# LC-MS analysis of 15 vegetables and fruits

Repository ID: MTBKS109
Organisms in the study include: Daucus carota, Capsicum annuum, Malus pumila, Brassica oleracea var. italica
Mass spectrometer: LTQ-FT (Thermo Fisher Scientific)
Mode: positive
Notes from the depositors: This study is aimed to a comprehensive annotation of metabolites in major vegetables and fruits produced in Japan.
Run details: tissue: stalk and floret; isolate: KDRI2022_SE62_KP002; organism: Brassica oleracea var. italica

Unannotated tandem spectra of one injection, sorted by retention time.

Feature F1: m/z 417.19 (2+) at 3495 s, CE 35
144.92/0.119
146.89/0.218
147.99/0.021
162.91/0.106
176.94/0.669
177.98/0.055
657.34/1.000
658.41/0.353
671.29/0.225
672.38/0.067
687.31/0.392
688.42/0.150

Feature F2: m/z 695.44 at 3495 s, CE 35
371.39/0.046
373.35/0.060
379.57/0.067
514.72/0.047
532.35/0.045
543.14/0.039
549.50/0.039
562.96/0.054
569.35/0.049
579.42/0.082
587.50/0.064
596.35/0.081
597.38/0.131
598.42/0.049
605.32/0.087
623.29/0.298
631.05/0.047
631.66/0.041
641.34/0.232
649.41/0.054
651.11/0.039
659.24/0.157
664.15/0.076
667.13/0.082
667.76/0.064
672.83/0.109
677.21/1.000
684.20/0.102

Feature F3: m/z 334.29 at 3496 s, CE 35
239.19/0.023
280.25/0.032
298.32/0.182
316.25/1.000

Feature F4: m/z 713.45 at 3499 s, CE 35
413.33/0.108
423.70/0.098
442.14/0.070
444.16/0.147
457.03/0.097
536.41/0.099
541.26/0.240
549.78/0.070
551.39/0.084
587.33/0.103
596.70/0.064
604.19/0.074
623.38/0.275
632.53/0.061
637.28/0.146
641.14/0.399
649.51/0.095
652.32/0.090
669.32/0.152
672.68/0.127
676.62/0.191
678.30/0.071
679.00/0.096
683.25/0.060
684.96/0.105
686.25/0.067
695.24/1.000
696.22/0.183

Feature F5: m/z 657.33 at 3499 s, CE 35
203.11/0.074
204.14/0.150
219.12/0.077
220.12/0.175
275.17/0.519
291.13/0.303
375.15/0.040
421.29/0.025
437.30/0.133
454.26/0.063
477.35/0.067
493.35/0.462
495.36/0.504
511.29/1.000
521.28/0.047
639.36/0.247
640.41/0.145

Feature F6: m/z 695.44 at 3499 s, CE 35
246.98/0.042
369.21/0.061
376.44/0.029
396.98/0.031
533.35/0.129
562.55/0.034
565.18/0.044
582.50/0.070
586.92/0.065
587.59/0.042
592.72/0.041
597.22/0.093
605.36/0.181
618.39/0.042
621.17/0.030
623.24/0.235
629.21/0.048
636.30/0.038
637.67/0.050
641.31/0.172
645.12/0.029
646.48/0.031
651.25/0.146
659.23/0.152
660.28/0.073
667.47/0.088
675.54/0.082
677.26/1.000

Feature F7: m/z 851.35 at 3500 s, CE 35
671.36/0.073
689.31/1.000

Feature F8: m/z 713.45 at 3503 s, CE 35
216.08/0.064
266.09/0.070
311.09/0.084
369.97/0.074
401.20/0.067
407.53/0.076
415.28/0.067
453.27/0.063
455.12/0.100
539.27/0.082
541.16/0.101
542.48/0.140
551.44/0.088
553.11/0.167
579.24/0.082
602.36/0.069
622.68/0.194
623.47/0.506
625.42/0.110
641.43/0.101
648.60/0.256
651.62/0.092
659.27/0.227
664.19/0.065
668.33/0.078
669.26/0.098
677.27/0.263
695.23/1.000

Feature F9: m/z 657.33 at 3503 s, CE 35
203.10/0.070
204.05/0.179
219.30/0.089
220.09/0.136
275.22/0.511
291.15/0.435
375.20/0.029
421.32/0.035
437.20/0.118
454.22/0.043
477.51/0.037
493.39/0.629
494.41/0.034
495.31/0.404
511.28/1.000
621.45/0.021
639.29/0.192
640.41/0.228

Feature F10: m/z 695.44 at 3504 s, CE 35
259.02/0.036
487.16/0.047
507.64/0.065
528.97/0.031
532.14/0.038
533.29/0.050
551.20/0.032
561.12/0.038
570.25/0.039
579.57/0.109
597.49/0.077
605.26/0.203
613.88/0.027
615.22/0.047
623.29/0.171
633.00/0.032
636.32/0.033
637.08/0.061
641.31/0.107
642.51/0.053
650.05/0.056
651.41/0.079
659.65/0.097
664.60/0.066
667.19/0.126
677.21/1.000
678.70/0.035
685.69/0.120

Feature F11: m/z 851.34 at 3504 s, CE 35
671.39/0.079
689.30/1.000

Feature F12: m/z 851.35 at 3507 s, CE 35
671.41/0.066
689.36/1.000

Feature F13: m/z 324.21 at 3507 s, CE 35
212.02/0.031
268.12/1.000
306.10/0.024

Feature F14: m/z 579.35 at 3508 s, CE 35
273.12/0.116
336.95/0.035
416.04/0.046
497.80/0.049
519.01/0.022
525.24/0.132
543.19/0.560
551.35/0.028
560.65/0.139
561.32/1.000
569.84/0.054
570.90/0.021

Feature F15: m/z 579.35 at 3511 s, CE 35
273.12/0.092
335.20/0.020
385.76/0.028
408.13/0.024
421.83/0.025
471.14/0.033
497.54/0.021
520.09/0.035
525.30/0.177
535.31/0.021
543.25/0.375
561.19/1.000
562.10/0.026

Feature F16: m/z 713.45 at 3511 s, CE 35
342.88/0.044
351.10/0.043
475.33/0.044
522.41/0.056
539.58/0.044
541.14/0.052
551.45/0.053
552.29/0.092
555.45/0.112
559.75/0.079
588.29/0.078
592.26/0.044
606.36/0.160
618.14/0.072
623.25/0.245
624.29/0.491
625.44/0.083
642.32/0.176
652.35/0.069
657.54/0.039
659.50/0.265
660.29/0.197
678.11/0.339
682.40/0.046
694.13/0.042
695.53/0.302
696.28/1.000
697.38/0.175

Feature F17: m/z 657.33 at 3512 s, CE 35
203.01/0.089
204.12/0.401
219.11/0.083
220.07/0.197
220.96/0.082
275.21/0.864
276.11/0.418
291.14/0.561
292.20/0.149
375.15/0.056
421.04/0.050
437.34/0.117
438.20/0.063
477.31/0.037
478.38/0.051
493.32/0.436
494.29/0.450
495.29/0.620
496.33/0.575
511.28/0.767
512.43/1.000
513.32/0.037
599.25/0.211
621.70/0.042
630.81/0.035
639.51/0.228
640.42/0.357
641.40/0.242

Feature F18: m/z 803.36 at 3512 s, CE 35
623.38/0.026
639.44/0.526
641.34/0.337
657.27/1.000
785.39/0.028

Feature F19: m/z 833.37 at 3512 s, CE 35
373.14/0.023
451.32/0.027
478.37/0.023
510.37/0.021
579.23/0.040
639.34/0.745
653.40/0.098
657.27/1.000
669.47/0.567
670.83/0.140
671.45/0.958
687.36/0.965
734.45/0.045
796.18/0.025
797.29/0.058
805.36/0.022
814.33/0.073
815.21/0.159
816.30/0.021

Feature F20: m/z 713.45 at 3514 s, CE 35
412.42/0.041
417.45/0.056
439.86/0.058
515.29/0.120
548.34/0.078
551.69/0.095
556.12/0.050
561.42/0.052
566.67/0.096
580.08/0.061
588.18/0.113
605.33/0.343
606.43/0.213
616.33/0.180
623.60/0.275
624.43/0.421
641.47/0.091
642.45/0.200
651.16/0.079
654.67/0.105
659.47/0.311
660.20/0.325
670.43/0.097
677.68/0.264
678.49/0.311
679.43/0.057
694.94/0.167
696.31/1.000

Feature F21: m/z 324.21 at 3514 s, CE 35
212.12/0.025
268.12/1.000
306.31/0.021

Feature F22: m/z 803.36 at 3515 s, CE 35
623.51/0.022
639.37/0.547
641.32/0.334
657.34/1.000
785.31/0.058

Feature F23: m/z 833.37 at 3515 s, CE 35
451.23/0.024
461.32/0.044
465.75/0.024
467.38/0.044
567.46/0.023
639.43/0.655
653.32/0.032
657.43/0.856
669.37/0.540
671.32/0.633
672.05/0.024
687.35/1.000
716.26/0.028
735.71/0.032
752.27/0.021
792.19/0.027
801.61/0.042
803.31/0.022
814.33/0.083
815.30/0.117

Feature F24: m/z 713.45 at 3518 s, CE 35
204.02/0.052
227.16/0.068
506.90/0.068
512.20/0.091
551.54/0.087
552.51/0.064
555.51/0.066
570.57/0.082
580.28/0.098
605.26/0.119
606.29/0.546
623.29/0.078
624.28/0.897
625.66/0.075
641.34/0.278
642.29/0.550
644.02/0.067
655.16/0.150
659.25/0.167
660.25/0.657
669.49/0.062
674.32/0.107
676.79/0.060
678.25/0.314
686.70/0.088
695.58/0.667
696.30/1.000
697.13/0.088

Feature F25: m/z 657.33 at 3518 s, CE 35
203.06/0.187
204.15/0.499
205.08/0.195
219.24/0.258
220.12/0.398
221.09/0.104
275.18/0.941
276.20/0.432
290.64/0.075
291.28/0.734
292.02/0.240
421.13/0.080
437.28/0.198
438.34/0.195
454.39/0.094
477.11/0.077
478.37/0.096
493.38/0.872
494.25/0.401
495.28/1.000
496.39/0.608
511.28/0.934
512.38/0.973
599.48/0.437
622.22/0.094
639.45/0.291
640.47/0.501
641.54/0.437

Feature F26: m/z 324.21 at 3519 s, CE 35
212.09/0.036
268.13/1.000
306.14/0.022

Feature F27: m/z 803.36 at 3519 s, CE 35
639.36/0.416
641.43/0.309
657.37/1.000
767.23/0.031
784.26/0.037
785.04/0.023

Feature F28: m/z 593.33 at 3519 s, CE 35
273.10/0.146
405.67/0.029
430.69/0.051
431.60/0.020
450.46/0.023
491.50/0.032
510.91/0.020
511.88/0.027
512.96/0.022
521.36/0.021
539.16/0.035
549.02/0.033
557.21/0.331
560.31/0.026
573.08/0.030
575.27/1.000
576.38/0.032
584.42/0.040

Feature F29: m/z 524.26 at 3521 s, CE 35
277.15/0.059
351.22/0.175
383.26/1.000
431.15/0.025
492.17/0.193
506.08/0.083

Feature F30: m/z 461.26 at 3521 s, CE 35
233.21/0.128
243.47/0.067
254.98/0.081
257.20/0.116
287.19/0.096
302.89/0.145
317.14/0.056
332.32/0.056
345.22/0.158
351.05/0.108
379.34/0.109
390.34/0.077
398.39/0.088
404.69/0.224
417.08/0.151
421.19/0.142
425.07/0.132
429.35/0.166
430.08/0.080
431.17/0.116
433.61/0.061
434.25/0.174
439.06/0.069
442.45/0.126
443.39/1.000
444.16/0.158
452.40/0.199
460.90/0.061

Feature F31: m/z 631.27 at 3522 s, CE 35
305.24/0.025
308.22/0.021
349.41/0.024
433.24/0.033
434.20/0.438
444.95/0.029
460.27/0.161
464.28/0.168
477.53/0.049
478.16/0.207
490.07/0.052
507.50/0.038
508.21/0.201
533.41/0.055
545.19/0.026
559.02/0.045
568.97/0.042
580.49/0.024
586.57/0.135
587.20/0.870
594.38/0.059
595.33/0.066
595.98/0.023
599.33/0.043
612.74/0.212
613.35/1.000

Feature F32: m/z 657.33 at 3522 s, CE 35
203.25/0.113
204.08/0.399
205.04/0.087
219.10/0.282
220.03/0.451
221.06/0.060
275.11/0.843
276.17/0.250
291.17/0.653
292.24/0.180
391.39/0.058
437.26/0.129
438.33/0.163
454.29/0.071
478.28/0.061
493.43/0.811
494.43/0.622
495.38/0.529
496.30/0.503
511.24/1.000
512.25/0.921
522.18/0.067
580.00/0.066
599.38/0.312
638.90/0.063
639.76/0.304
640.49/0.467
641.45/0.217

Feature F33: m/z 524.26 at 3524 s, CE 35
277.12/0.076
351.24/0.182
383.19/1.000
431.09/0.023
474.30/0.022
492.21/0.202
506.21/0.066

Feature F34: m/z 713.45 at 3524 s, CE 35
463.16/0.071
472.44/0.031
496.28/0.030
525.47/0.036
533.21/0.033
542.34/0.033
551.61/0.051
561.56/0.056
568.62/0.048
569.54/0.110
579.50/0.045
583.72/0.037
587.51/0.222
596.22/0.038
605.25/0.812
611.71/0.032
619.15/0.082
623.24/1.000
631.76/0.044
639.25/0.058
641.26/0.627
659.25/0.550
668.42/0.037
677.33/0.414
681.16/0.041
694.82/0.452
695.53/0.414
702.99/0.029

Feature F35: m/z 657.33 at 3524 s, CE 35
203.17/0.136
204.11/0.335
219.06/0.068
220.05/0.225
275.23/0.598
291.16/0.411
391.38/0.026
421.37/0.064
437.36/0.165
438.33/0.042
454.29/0.028
477.32/0.056
493.29/0.505
494.66/0.034
495.34/0.538
496.36/0.030
508.40/0.025
511.29/1.000
537.27/0.023
621.49/0.028
638.62/0.025
639.34/0.167
640.46/0.183

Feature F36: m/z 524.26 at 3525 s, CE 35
277.08/0.020
278.15/0.072
351.16/0.043
352.31/0.160
383.37/0.220
384.25/1.000
432.18/0.025
475.22/0.029
493.02/0.224
507.27/0.096

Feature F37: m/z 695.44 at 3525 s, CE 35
395.32/0.061
445.29/0.057
451.53/0.072
504.08/0.062
532.93/0.083
537.24/0.048
543.65/0.061
547.07/0.088
557.48/0.047
561.38/0.211
564.13/0.062
571.87/0.051
579.39/0.063
596.93/0.101
597.57/0.053
605.33/0.199
616.30/0.056
623.03/0.102
623.69/0.046
635.60/0.060
641.26/0.182
645.51/0.061
649.30/0.119
659.31/0.227
668.13/0.215
677.19/1.000
677.81/0.133
695.57/0.046

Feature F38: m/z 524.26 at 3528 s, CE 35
277.12/0.071
351.17/0.176
383.18/1.000
431.09/0.020
492.10/0.195
506.11/0.066

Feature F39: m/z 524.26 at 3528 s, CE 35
277.10/0.028
278.10/0.049
351.23/0.047
352.18/0.159
383.22/0.215
384.22/1.000
475.24/0.023
492.10/0.033
493.18/0.203
506.59/0.027
507.22/0.069

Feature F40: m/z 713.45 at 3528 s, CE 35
283.32/0.038
340.42/0.039
369.10/0.063
447.83/0.044
486.49/0.058
505.30/0.033
539.23/0.053
551.45/0.139
560.44/0.056
561.42/0.039
569.29/0.068
587.21/0.097
597.57/0.058
605.39/0.452
615.41/0.039
623.29/1.000
633.23/0.064
640.65/0.052
641.30/0.844
646.09/0.068
650.74/0.040
657.40/0.034
659.29/0.217
673.43/0.046
677.28/0.483
681.88/0.104
695.18/0.978
704.05/0.044

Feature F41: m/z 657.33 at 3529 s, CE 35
203.10/0.064
204.13/0.189
219.06/0.110
219.99/0.156
275.10/0.548
291.13/0.260
373.30/0.023
375.40/0.039
391.32/0.024
421.31/0.034
437.21/0.130
454.37/0.028
477.39/0.054
492.83/0.026
493.46/0.423
495.36/0.358
511.28/1.000
621.38/0.022
636.16/0.021
639.22/0.167
640.35/0.217
642.96/0.028

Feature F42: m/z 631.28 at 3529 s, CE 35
393.39/0.027
434.31/0.473
460.20/0.186
464.21/0.288
469.30/0.020
478.17/0.311
490.10/0.111
508.08/0.563
508.70/0.034
569.10/0.060
576.93/0.025
577.60/0.021
586.58/0.098
587.19/0.743
595.22/0.172
599.15/0.080
613.18/1.000

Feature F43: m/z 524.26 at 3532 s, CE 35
277.13/0.036
278.23/0.049
351.32/0.046
352.30/0.182
383.32/0.266
384.24/1.000
432.18/0.020
475.21/0.033
492.06/0.034
493.20/0.192
507.23/0.106

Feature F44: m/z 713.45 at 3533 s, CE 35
267.12/0.074
455.24/0.032
463.27/0.036
499.20/0.029
501.24/0.034
519.48/0.040
537.31/0.042
547.56/0.033
550.87/0.063
551.51/0.041
573.96/0.032
587.35/0.189
604.98/0.203
605.60/0.368
615.55/0.060
617.25/0.044
623.31/1.000
630.19/0.059
633.30/0.029
641.38/0.560
653.41/0.034
659.28/0.337
667.65/0.105
677.26/0.164
694.73/0.113
695.36/0.551
703.56/0.083
704.69/0.031

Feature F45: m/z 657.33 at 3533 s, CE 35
203.15/0.082
204.10/0.221
219.01/0.109
220.15/0.123
275.17/0.581
291.16/0.373
375.28/0.031
421.37/0.039
437.30/0.087
438.34/0.029
454.22/0.040
477.34/0.066
493.31/0.484
494.69/0.060
495.31/0.433
496.32/0.042
511.29/1.000
512.22/0.030
521.53/0.025
559.19/0.023
621.23/0.037
629.78/0.021
638.62/0.036
639.35/0.169
640.35/0.204

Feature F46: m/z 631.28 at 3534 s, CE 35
434.31/0.445
436.35/0.027
460.22/0.152
464.19/0.208
478.05/0.195
490.25/0.067
493.58/0.063
508.02/0.548
554.33/0.024
565.42/0.042
569.17/0.071
569.78/0.035
576.47/0.023
577.38/0.059
587.22/0.872
589.47/0.034
595.43/0.155
599.26/0.129
601.59/0.041
604.17/0.032
613.11/1.000

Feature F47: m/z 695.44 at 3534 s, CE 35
227.04/0.042
313.40/0.040
367.25/0.143
423.23/0.063
457.24/0.037
477.63/0.039
515.10/0.043
525.35/0.066
530.06/0.048
533.34/0.106
561.37/0.091
564.93/0.053
577.20/0.037
587.45/0.060
597.45/0.071
605.28/0.208
623.25/0.429
633.21/0.093
635.30/0.043
641.04/0.205
651.15/0.036
659.30/0.179
662.69/0.068
663.37/0.086
668.02/0.076
671.76/0.081
677.23/1.000
678.02/0.070

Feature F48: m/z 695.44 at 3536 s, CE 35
347.33/0.076
367.22/0.140
387.08/0.039
389.47/0.052
491.40/0.087
501.09/0.074
515.27/0.048
533.59/0.121
554.96/0.096
579.55/0.193
583.17/0.041
587.29/0.071
597.55/0.040
605.13/0.132
615.08/0.088
623.31/0.267
633.65/0.172
635.26/0.078
641.46/0.232
645.27/0.111
658.90/0.212
659.56/0.156
663.08/0.053
664.22/0.067
677.22/1.000
678.10/0.080
678.92/0.131
684.74/0.082

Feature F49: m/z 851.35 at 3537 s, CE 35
671.28/0.081
689.39/1.000

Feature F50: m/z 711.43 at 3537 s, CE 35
267.02/0.113
347.03/0.085
375.07/0.062
383.23/0.300
385.12/0.107
423.50/0.095
451.32/0.083
520.08/0.092
522.56/0.079
537.34/0.199
549.07/0.222
599.81/0.126
613.36/0.248
621.27/0.171
627.59/0.181
630.51/0.073
635.24/0.074
639.61/0.116
643.34/0.111
653.63/0.090
656.73/0.097
657.40/0.300
666.06/0.063
674.27/0.062
675.16/0.397
682.95/0.090
692.60/0.437
693.38/1.000

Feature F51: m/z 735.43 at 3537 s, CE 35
604.86/0.029
645.20/0.036
663.59/0.093
664.56/0.032
673.75/0.072
691.48/0.415
692.68/0.064
699.50/0.049
707.88/0.021
716.60/0.189
717.49/1.000
718.46/0.251
